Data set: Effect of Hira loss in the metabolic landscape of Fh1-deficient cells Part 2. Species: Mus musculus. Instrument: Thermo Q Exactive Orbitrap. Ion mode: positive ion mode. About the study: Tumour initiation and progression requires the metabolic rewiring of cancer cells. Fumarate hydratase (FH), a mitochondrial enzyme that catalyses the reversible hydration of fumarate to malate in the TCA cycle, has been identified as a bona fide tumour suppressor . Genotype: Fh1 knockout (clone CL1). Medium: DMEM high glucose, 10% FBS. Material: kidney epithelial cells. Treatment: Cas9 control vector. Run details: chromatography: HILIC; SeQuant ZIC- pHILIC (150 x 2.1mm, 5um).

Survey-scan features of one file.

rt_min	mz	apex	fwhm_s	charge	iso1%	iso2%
21.17	273.097	1.2e5	19	-	-	-
21.19	361.222	9.3e5	11	1	22	-
21.19	378.248	5.5e5	11	1	22	-
21.19	434.274	1.4e5	11	-	-	-
21.21	310.235	2.3e5	11	-	-	-
21.23	98.984	8.8e5	9	-	-	-
21.23	336.311	1.2e5	13	-	-	-
21.26	247.227	2.0e5	29	-	-	-
21.26	237.196	1.3e5	24	-	-	-
21.26	316.248	1.1e5	9	-	-	-
21.30	343.211	1.2e6	13	1	27	-
21.30	269.138	2.0e5	18	-	-	-
21.30	244.227	1.3e5	20	-	-	-
21.32	212.061	1.6e5	18	-	-	-
21.32	278.211	1.3e5	17	-	-	-
21.34	279.159	7.6e5	34	-	-	-
21.34	290.186	2.3e5	20	-	-	-
21.34	258.279	2.2e5	14	-	-	-
21.34	275.258	2.0e5	24	-	-	-
21.34	212.126	1.7e5	59	-	-	-
21.34	139.050	1.2e5	73	-	-	-
21.36	208.170	5.8e5	18	1	16	-
21.36	388.227	4.2e5	18	1	33	-
21.36	205.086	1.7e5	23	-	-	-
21.38	212.118	1.5e5	24	-	-	-
21.49	212.065	1.7e5	51	-	-	-
21.51	200.201	1.6e5	20	-	-	-
21.53	220.169	2.3e5	20	-	-	-
21.55	228.232	1.4e5	22	-	-	-
21.60	212.130	2.0e5	20	-	-	-
21.64	202.180	2.1e5	64	-	-	-
21.66	98.984	8.3e5	11	-	-	-
21.66	831.113	1.6e5	29	-	-	-
21.70	212.062	1.2e5	28	-	-	-
21.85	88.076	7.2e5	86	1	6	-
21.87	98.984	8.6e5	17	-	-	-
21.92	114.091	1.3e6	121	-	-	-
21.94	404.187	6.8e5	32	1	25	-
22.02	372.232	8.3e5	31	1	29	-
22.02	151.032	6.3e5	34	1	10	-
22.02	212.081	1.4e5	27	-	-	-
22.09	98.984	7.9e5	14	-	-	-
22.28	88.076	7.7e5	17	-	-	-
22.38	212.081	1.3e5	15	-	-	-
22.45	98.984	7.6e5	14	-	-	-
22.45	88.076	7.0e5	9	-	-	-
22.47	288.149	4.4e5	36	1	26	-
22.53	98.984	7.5e5	5	-	-	-
22.53	88.076	7.1e5	9	-	-	-
22.55	431.198	4.4e5	47	1	32	-
22.70	163.133	1.2e6	42	-	-	-
22.75	98.984	7.7e5	26	-	-	-
22.83	358.216	1.6e5	42	-	-	-
22.89	88.076	7.1e5	10	-	-	-
22.89	212.091	5.8e5	19	-	-	-
22.94	128.953	1.3e6	240	-	-	-
23.11	326.378	4.0e5	48	-	-	-
23.19	88.076	6.6e5	15	-	-	-
23.21	98.984	6.9e5	8	-	-	-
23.25	214.253	1.4e5	75	-	-	-
23.28	98.984	7.0e5	14	-	-	-
23.32	212.091	5.1e5	17	-	-	-
23.36	212.062	1.3e5	24	-	-	-
23.51	332.331	4.1e5	51	1	26	-
23.53	98.984	7.3e5	13	-	-	-
23.53	88.076	7.2e5	20	-	-	-
23.53	114.066	5.7e5	332	-	-	-
23.60	228.268	1.1e6	32	1	18	-
23.60	305.303	1.3e5	33	-	-	-
23.66	304.300	5.2e5	45	-	-	-
23.76	98.984	6.9e5	15	-	-	-
23.79	88.076	7.0e5	31	-	-	-
23.87	212.061	1.4e5	17	-	-	-
24.36	102.128	1.2e6	25	-	-	-
24.49	98.984	6.4e5	15	-	-	-
24.78	88.076	6.4e5	8	-	-	-
24.80	98.984	6.3e5	15	-	-	-
